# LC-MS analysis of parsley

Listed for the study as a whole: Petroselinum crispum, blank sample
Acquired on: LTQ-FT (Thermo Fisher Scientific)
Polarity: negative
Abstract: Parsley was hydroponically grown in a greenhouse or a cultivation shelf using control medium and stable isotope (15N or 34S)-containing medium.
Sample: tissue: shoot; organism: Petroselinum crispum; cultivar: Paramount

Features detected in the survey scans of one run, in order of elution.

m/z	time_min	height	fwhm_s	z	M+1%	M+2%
1263.376	56.62	5.1e4	14	1	64	-
526.177	56.62	4.9e4	14	-	-	-
1231.236	56.62	3.6e4	17	-	-	-
1236.365	56.62	3.4e4	21	-	-	-
615.228	56.62	1.7e4	21	-	-	-
1438.905	56.65	5.3e4	12	2	89	-
1017.364	56.65	4.3e4	11	1	43	-
1202.835	56.65	3.4e4	9	2	76	-
442.013	56.65	2.9e4	20	-	-	-
615.234	56.65	2.0e4	21	-	-	-
943.269	56.68	5.8e4	15	1	61	-
470.155	56.68	5.6e4	52	-	-	-
1481.404	56.68	5.2e4	7	2	183	-
1277.323	56.68	3.3e4	11	1	96	48
1409.885	56.68	3.3e4	9	2	121	-
1173.364	56.68	3.3e4	11	-	-	-
381.049	56.68	2.6e4	29	-	-	-
471.123	56.68	2.5e4	11	-	-	-
442.021	56.68	2.3e4	20	-	-	-
1452.383	56.71	6.5e4	9	2	191	-
789.312	56.71	2.8e4	13	-	-	-
409.279	56.71	2.2e4	37	-	-	-
526.213	56.74	7.9e4	29	-	-	-
581.605	56.74	7.6e4	8	-	-	-
650.028	56.74	6.6e4	13	-	-	-
552.524	56.74	5.1e4	15	-	-	-
557.105	56.74	5.0e4	8	-	-	-
409.283	56.74	3.5e4	6	-	-	-
1380.365	56.74	3.0e4	8	2	193	-
356.471	56.74	2.8e4	39	-	-	-
334.868	56.74	2.6e4	32	-	-	-
1173.202	56.74	2.0e4	19	1	47	-
315.734	56.74	1.9e4	6	-	-	-
1208.284	56.74	1.8e4	8	-	-	-
690.644	56.77	5.8e4	42	-	-	-
480.454	56.77	5.3e4	26	-	-	-
1105.008	56.77	4.1e4	27	-	-	-
1144.292	56.77	3.1e4	17	2	158	-
307.083	56.77	2.1e4	23	-	-	-
581.596	56.81	8.2e4	26	-	-	-
1351.339	56.81	6.2e4	13	2	164	-
163.040	56.81	5.7e4	15	-	-	-
471.123	56.81	2.5e4	15	-	-	-
557.181	56.81	1.7e4	34	-	-	-
581.619	56.84	8.4e4	9	-	-	-
526.228	56.84	7.8e4	16	-	-	-
1117.321	56.84	2.8e4	28	-	-	-
1117.179	56.84	1.7e4	30	-	-	-
223.062	56.88	6.9e4	11	-	-	-
480.469	56.88	5.6e4	28	-	-	-
526.238	56.88	5.1e4	13	-	-	-
650.059	56.88	4.5e4	11	-	-	-
409.289	56.88	3.4e4	28	-	-	-
442.033	56.88	3.3e4	15	-	-	-
513.151	56.88	2.9e4	32	-	-	-
557.097	56.88	2.5e4	37	-	-	-
557.154	56.88	2.5e4	38	-	-	-
1114.388	56.88	2.3e4	19	-	-	-
1116.426	56.88	2.1e4	28	-	-	-
315.738	56.88	2.0e4	28	-	-	-
557.086	56.88	1.9e4	35	-	-	-
559.124	56.88	1.9e4	17	-	-	-
1116.400	56.88	1.8e4	28	1	45	-
736.706	56.92	5.5e4	26	-	-	-
1381.283	56.92	5.3e4	28	-	-	-
1116.157	56.92	2.7e4	28	-	-	-
557.162	56.92	2.6e4	36	-	-	-
557.089	56.92	2.1e4	34	-	-	-
1115.486	56.92	1.8e4	22	1	80	-
163.040	56.96	8.4e4	26	1	10	-
581.614	56.96	7.5e4	22	-	-	-
650.038	56.96	7.1e4	26	-	-	-
526.220	56.96	6.9e4	24	-	-	-
690.662	56.96	5.8e4	32	-	-	-
552.531	56.96	4.4e4	17	-	-	-
1105.032	56.96	4.2e4	11	-	-	-
1106.117	56.96	4.1e4	13	-	-	-
442.024	56.96	3.9e4	35	-	-	-
1124.562	56.96	3.9e4	15	-	-	-
850.035	56.96	3.2e4	30	-	-	-
789.325	56.96	2.8e4	21	-	-	-
502.299	56.96	2.7e4	17	-	-	-
1125.584	56.96	2.5e4	17	-	-	-
356.476	56.96	2.5e4	23	-	-	-
381.056	56.96	2.4e4	32	-	-	-
1107.105	56.96	2.4e4	15	-	-	-
1227.810	56.96	2.4e4	28	-	-	-
920.872	56.96	2.3e4	21	-	-	-
334.871	56.96	2.2e4	17	-	-	-
1115.500	56.96	2.1e4	24	1	70	-
561.142	56.96	1.9e4	32	-	-	-
1396.848	57.00	9.8e4	22	-	-	-
514.135	57.00	5.4e4	17	-	-	-
690.652	57.00	5.1e4	30	-	-	-
480.463	57.00	4.9e4	26	-	-	-
111.428	57.00	4.8e4	30	-	-	-
613.915	57.00	4.2e4	25	-	-	-
480.457	57.00	3.6e4	23	-	-	-
223.262	57.00	3.6e4	15	-	-	-
850.019	57.00	3.5e4	44	-	-	-
516.149	57.00	3.0e4	28	-	-	-
1004.582	57.00	2.4e4	19	-	-	-
381.052	57.00	2.1e4	30	-	-	-
1115.059	57.00	2.1e4	22	3	131	-
1115.029	57.00	1.9e4	28	3	188	-
559.440	57.00	1.9e4	36	-	-	-
1114.895	57.00	1.8e4	8	2	153	-
371.537	57.00	1.7e4	22	-	-	-
1115.000	57.00	1.7e4	24	3	321	-
1114.264	57.00	1.7e4	24	-	-	-
1115.152	57.03	5.7e4	24	-	-	-
1115.351	57.03	5.6e4	26	1	52	19
613.924	57.03	5.6e4	24	-	-	-
557.151	57.03	4.1e4	36	-	-	-
557.159	57.03	3.3e4	34	-	-	-
1394.263	57.03	3.1e4	19	2	156	-
1116.344	57.03	3.1e4	26	1	35	-
381.062	57.03	2.5e4	28	-	-	-
557.093	57.03	2.1e4	32	-	-	-
1115.089	57.03	2.1e4	26	3	123	-
557.081	57.03	1.7e4	28	-	-	-
409.295	57.03	1.7e4	34	-	-	-
581.594	57.06	8.5e4	17	-	-	-
526.206	57.06	7.6e4	13	-	-	-
613.904	57.06	6.9e4	14	-	-	-
552.516	57.06	5.3e4	33	-	-	-
442.015	57.06	3.9e4	14	-	-	-
1394.737	57.06	3.5e4	17	-	-	-
409.274	57.06	3.4e4	35	-	-	-
356.463	57.06	3.0e4	19	-	-	-
502.289	57.06	2.9e4	35	-	-	-
334.860	57.06	2.5e4	11	-	-	-
356.467	57.06	2.1e4	41	-	-	-
334.864	57.06	2.0e4	14	-	-	-
1116.411	57.06	2.0e4	12	-	-	-
557.178	57.06	1.9e4	30	-	-	-
1213.246	57.06	1.8e4	14	-	-	-
836.201	57.10	5.9e4	26	2	126	-
1397.350	57.10	3.1e4	26	-	-	-
557.170	57.10	1.7e4	36	-	-	-
480.478	57.13	4.0e4	24	-	-	-
739.210	57.13	3.0e4	36	-	-	-
655.101	57.13	2.5e4	28	-	-	-
1191.387	57.17	2.7e4	13	1	58	-
350.097	57.17	2.4e4	35	-	-	-
513.157	57.17	1.9e4	16	-	-	-
789.315	57.17	1.9e4	10	-	-	-
655.107	57.20	1.8e4	23	-	-	-
558.110	57.20	1.7e4	14	-	-	-
1277.325	57.23	3.5e4	13	1	65	-
1169.188	57.23	3.2e4	15	1	60	-
1153.224	57.23	3.0e4	17	1	62	22
1137.250	57.27	3.0e4	13	1	70	-
1207.279	57.27	2.8e4	27	-	-	-
645.184	57.27	1.7e4	11	-	-	-
675.194	57.30	3.2e4	16	1	39	-
581.599	57.30	1.8e4	13	-	-	-
1389.377	57.38	1.9e4	17	1	70	34
787.246	57.41	6.6e4	16	1	38	10
933.320	57.56	3.8e4	14	1	45	17
979.326	57.56	3.5e4	14	1	55	16
1189.269	57.60	7.1e4	19	1	56	22
543.152	57.60	1.8e4	24	1	31	-
572.136	57.64	8.9e4	17	2	59	-
587.141	57.64	4.5e4	28	1	26	4
801.204	57.68	9.4e4	19	1	41	8
601.157	57.72	1.8e4	17	2	55	-
571.146	57.76	1.9e4	19	1	25	-
731.183	57.84	3.1e4	15	1	34	6
855.236	57.88	5.3e4	20	1	40	12
833.251	58.06	7.8e4	16	1	38	9
789.262	58.06	1.7e4	16	1	33	10
603.240	58.15	5.3e4	18	1	32	5
613.251	58.15	1.8e4	18	1	29	7
629.245	58.27	2.1e4	17	1	30	6
663.224	58.27	1.7e4	17	1	33	-
817.256	58.31	3.6e4	17	1	41	11
895.303	58.39	2.1e4	15	1	48	-
349.093	58.39	1.7e4	20	1	18	-
937.442	58.48	3.8e4	13	1	54	13
491.224	58.48	2.1e4	15	1	26	-
933.319	58.56	6.7e4	17	1	47	17
1205.336	58.56	3.8e4	15	1	68	30
357.192	58.56	2.6e4	17	1	16	-
665.276	58.60	3.6e4	17	1	33	8
587.141	58.68	2.1e4	22	1	35	-
857.252	58.76	5.1e4	15	1	42	11
963.330	58.76	2.7e4	17	1	55	14
1009.335	58.76	2.1e4	15	1	53	18
903.309	58.80	3.1e4	25	1	48	16
514.144	58.89	4.4e4	30	-	-	-
949.314	58.93	2.2e4	18	1	53	17
735.215	58.93	2.0e4	16	1	32	9
669.386	58.97	3.2e4	18	1	34	6
673.308	59.02	2.3e4	16	1	35	9
1231.352	59.11	2.7e4	75	1	71	25
979.325	59.23	1.0e5	15	1	51	16
779.183	59.23	4.2e4	15	1	35	7
735.193	59.23	1.8e4	15	1	39	11
1087.309	59.41	4.2e4	84	1	48	18
333.192	59.41	2.0e4	14	1	17	-
857.252	59.45	2.6e4	24	1	39	-
755.386	59.45	2.1e4	19	1	39	10
763.209	59.54	2.2e4	18	1	42	10
943.267	59.67	4.1e4	37	1	51	13
937.314	59.76	1.8e4	16	1	56	18
799.246	59.76	1.7e4	21	1	40	11
737.360	60.06	3.3e4	13	1	32	7
925.481	60.06	2.6e4	16	1	44	13
765.225	60.06	1.7e4	18	1	32	9
857.252	60.15	2.3e4	22	1	35	10
1117.271	60.43	4.8e4	101	-	-	-
647.265	60.56	9.1e4	17	1	36	7
586.151	60.80	2.0e4	28	-	-	-
933.319	60.84	2.1e4	17	1	47	16
564.156	60.89	2.3e4	28	2	57	-
651.135	61.13	5.4e4	18	1	29	5
933.340	61.46	2.9e4	20	1	45	13
441.250	61.56	1.8e4	20	1	23	-
793.437	61.70	6.9e4	17	1	42	9
855.386	61.84	9.8e4	14	1	36	9
809.381	61.84	2.0e4	17	1	38	10
557.260	62.23	3.7e4	17	1	26	4
1115.502	62.57	4.6e4	15	1	51	16
269.046	63.41	3.9e4	24	1	14	-
761.208	63.86	4.6e4	30	1	40	8
795.250	63.96	2.1e4	24	1	39	9
913.429	64.16	1.8e4	17	1	45	12
926.448	64.20	2.6e4	14	-	-	-
703.166	64.35	8.1e4	23	1	32	6
1117.528	64.44	2.2e4	15	1	62	20
617.167	64.59	2.1e4	24	1	34	7
761.208	64.85	3.2e4	21	1	35	8
363.181	65.05	2.5e4	18	1	17	-
885.420	65.25	2.1e4	15	1	43	10
703.166	65.30	6.6e4	27	1	33	7
535.250	65.50	2.0e4	30	1	24	5
647.328	65.54	8.0e4	18	1	27	5
1117.529	65.74	1.7e4	15	1	59	20
1029.489	65.90	1.7e4	15	1	59	14
927.431	66.10	2.9e4	18	1	45	10
1017.475	66.46	6.5e4	28	1	50	11
859.281	66.51	4.2e4	18	1	44	10
1035.485	66.51	1.9e4	31	1	51	-
703.166	67.02	2.6e4	18	1	32	8
929.460	67.12	3.1e4	15	1	46	10
803.406	67.17	5.4e4	43	1	36	9
955.425	67.27	2.9e4	18	1	51	14
849.412	67.33	2.0e4	52	1	41	12
883.417	67.58	3.2e4	15	1	37	11
989.481	67.73	4.5e4	19	1	49	12
841.430	67.78	1.8e4	16	1	43	11
695.349	69.20	3.2e4	15	1	32	7
955.475	69.36	4.8e4	15	1	48	10
613.323	70.02	6.1e4	55	1	28	5
551.235	70.33	4.0e4	18	1	24	4
955.475	70.63	4.2e4	15	1	44	10
649.308	70.73	3.1e4	15	1	30	6
923.312	71.56	7.1e4	22	1	51	14
397.136	72.06	2.4e4	20	1	13	-
711.337	72.06	2.2e4	17	1	33	23
341.109	72.20	1.8e4	27	1	9	-
485.276	73.26	8.7e4	18	1	26	3
507.297	73.26	2.9e4	18	1	30	-
1017.563	73.26	2.6e4	12	1	49	17
249.186	73.26	1.8e4	15	1	14	-
737.353	73.38	9.5e4	15	1	42	11
675.359	73.42	2.2e4	19	1	43	11
721.365	73.46	6.9e4	19	1	41	7
503.150	73.54	7.6e4	23	1	34	6
475.260	73.77	2.6e4	19	1	28	-
587.359	74.14	8.3e4	17	1	33	5
221.155	74.14	4.1e4	17	-	-	-
220.147	74.14	2.5e4	17	1	14	2
236.106	74.19	6.0e4	17	1	12	-
531.281	74.44	2.7e4	19	1	27	4
251.072	74.53	3.6e4	31	-	-	-
563.141	74.68	3.6e4	32	1	26	5
341.109	75.28	2.4e4	33	1	12	2
563.312	75.38	5.8e4	21	1	24	3
967.439	75.43	1.7e4	18	1	44	13
251.072	75.86	2.2e4	46	-	-	-
687.360	75.86	2.0e4	66	-	-	-
835.438	76.14	2.1e4	20	1	44	11
677.375	76.33	6.9e4	20	1	32	5
503.291	76.63	1.9e4	20	1	27	-
713.260	76.77	8.8e4	17	1	32	6
650.144	76.82	5.4e4	20	-	-	-
727.239	77.07	2.5e4	18	1	38	8
505.281	77.27	7.9e4	30	1	26	3
1483.695	77.32	3.9e4	24	-	-	-
1484.029	77.37	3.7e4	24	1	31	4
1484.362	77.47	3.1e4	24	1	21	-
1484.696	77.47	2.1e4	24	1	13	-
723.380	77.87	2.1e4	21	1	32	8
533.297	77.97	9.3e4	21	1	23	3
487.292	77.97	1.8e4	18	1	23	3
279.233	78.30	4.0e4	20	1	17	-
433.260	79.04	2.0e4	21	1	24	-
397.136	79.43	2.4e4	20	1	11	-
1131.659	79.57	4.4e4	16	1	56	20
483.273	79.57	2.0e4	117	-	-	-
279.233	79.61	2.0e4	22	1	19	-
955.558	79.66	2.9e4	17	1	47	13
853.423	80.05	2.8e4	21	1	38	10
505.307	80.55	4.8e4	23	1	24	3
513.307	81.08	7.1e4	20	1	24	3
277.218	81.08	2.1e4	20	1	17	-
485.283	81.18	7.4e4	180	1	28	-
699.380	81.32	9.6e4	21	1	31	5
653.375	81.32	3.4e4	24	1	30	6
564.331	81.92	3.3e4	23	-	-	-
1085.658	81.96	5.8e4	17	1	55	15
649.141	82.11	6.9e4	48	-	-	-
559.313	82.29	2.8e4	22	1	28	4
783.412	82.61	3.2e4	54	1	38	9
693.385	82.66	1.7e4	34	1	40	-
655.370	82.76	2.9e4	20	1	35	5
863.495	83.04	3.5e4	23	1	52	17
371.223	83.28	2.0e4	20	1	24	-
255.233	83.50	2.4e4	16	1	15	-
452.279	83.50	1.8e4	24	1	23	14
907.557	83.55	5.4e4	16	1	37	11
533.182	83.55	2.3e4	19	1	31	4
695.401	84.68	6.7e4	21	1	33	6
741.406	84.73	8.9e4	21	1	40	6
649.141	84.83	7.8e4	28	1	28	4
841.495	85.52	3.5e4	22	1	40	9
795.490	85.52	1.8e4	54	1	42	-
479.291	85.89	3.5e4	41	1	18	2
773.433	86.05	4.4e4	28	1	35	7
695.402	86.05	2.0e4	31	1	34	6
561.328	86.20	8.7e4	22	1	28	3
515.323	86.25	1.7e4	22	1	26	-
681.386	86.46	4.3e4	19	1	33	5
521.266	86.82	2.3e4	44	1	23	-
540.331	86.96	3.2e4	25	-	-	-
1037.658	87.01	6.3e4	25	1	53	12
567.344	87.84	4.1e4	31	1	25	4
581.323	87.89	2.1e4	25	1	24	3
685.381	89.34	4.7e4	25	1	33	7
459.276	89.60	2.1e4	25	1	26	2
785.433	89.76	1.9e4	73	-	-	-
567.343	89.81	7.0e4	44	1	25	3
483.273	90.28	2.2e4	153	-	-	-
459.276	90.39	1.9e4	25	1	24	4
537.329	90.39	1.7e4	25	1	24	3
753.406	91.13	6.2e4	22	1	37	8
651.401	91.13	1.7e4	22	1	32	5
711.396	92.48	4.6e4	22	1	37	8
927.496	92.64	1.8e4	48	1	51	14
757.438	94.08	4.0e4	34	1	34	8
649.141	94.13	5.4e4	15	1	25	4
447.225	95.20	3.3e4	38	1	18	-
743.423	95.20	1.7e4	35	1	35	8
715.384	95.24	6.8e4	44	1	34	25
1405.832	95.29	2.6e4	29	1	84	37
691.407	95.84	5.3e4	21	1	38	6
727.383	95.84	2.4e4	21	1	28	17
605.152	95.94	7.3e4	22	1	26	3
663.427	95.99	2.4e4	25	1	40	9
725.412	96.71	2.1e4	28	1	38	9
679.406	96.86	4.4e4	40	1	34	6
845.485	97.06	2.1e4	21	1	55	14
845.484	97.71	7.0e4	18	1	51	12
845.485	98.31	6.4e4	21	1	48	12
823.485	98.36	1.9e4	21	1	39	8
821.470	99.39	2.6e4	20	1	43	11
801.516	99.39	1.8e4	26	1	43	12
681.422	99.44	7.8e4	34	1	35	7
727.427	99.58	3.9e4	29	1	38	8
739.428	100.05	2.3e4	22	1	39	6
547.271	100.10	1.9e4	17	1	42	-
775.464	100.10	1.8e4	14	1	40	14
811.441	100.15	1.9e4	16	1	52	31
447.252	100.23	4.8e4	286	1	20	3
340.241	100.23	2.7e4	16	1	24	-
709.482	100.28	6.1e4	155	1	38	-
685.482	100.32	4.1e4	205	1	36	9
743.487	100.32	2.8e4	329	1	46	-
649.142	100.36	3.3e4	93	1	30	7
997.575	100.36	2.1e4	21	1	51	19
893.512	100.62	2.9e4	39	1	45	17
743.415	100.66	6.9e4	23	1	36	23
821.470	100.71	8.6e4	13	1	47	10
677.407	100.75	3.2e4	28	1	43	-
821.470	101.52	4.4e4	13	1	45	-
797.462	101.60	2.4e4	13	1	39	21
761.485	101.60	2.4e4	15	1	46	-
453.272	101.73	4.1e4	242	1	20	6
519.337	101.73	2.5e4	223	1	19	11
407.266	101.82	4.5e4	206	1	19	-
963.627	101.86	1.7e4	49	1	59	17
823.486	101.95	1.8e4	13	1	39	-
871.522	102.03	2.4e4	13	1	57	15
725.464	102.12	6.2e4	26	-	-	-
807.492	102.25	3.1e4	18	1	48	12
805.475	102.29	7.7e4	13	1	46	5
759.470	102.29	4.1e4	13	1	40	7
795.447	102.29	1.8e4	10	1	38	27
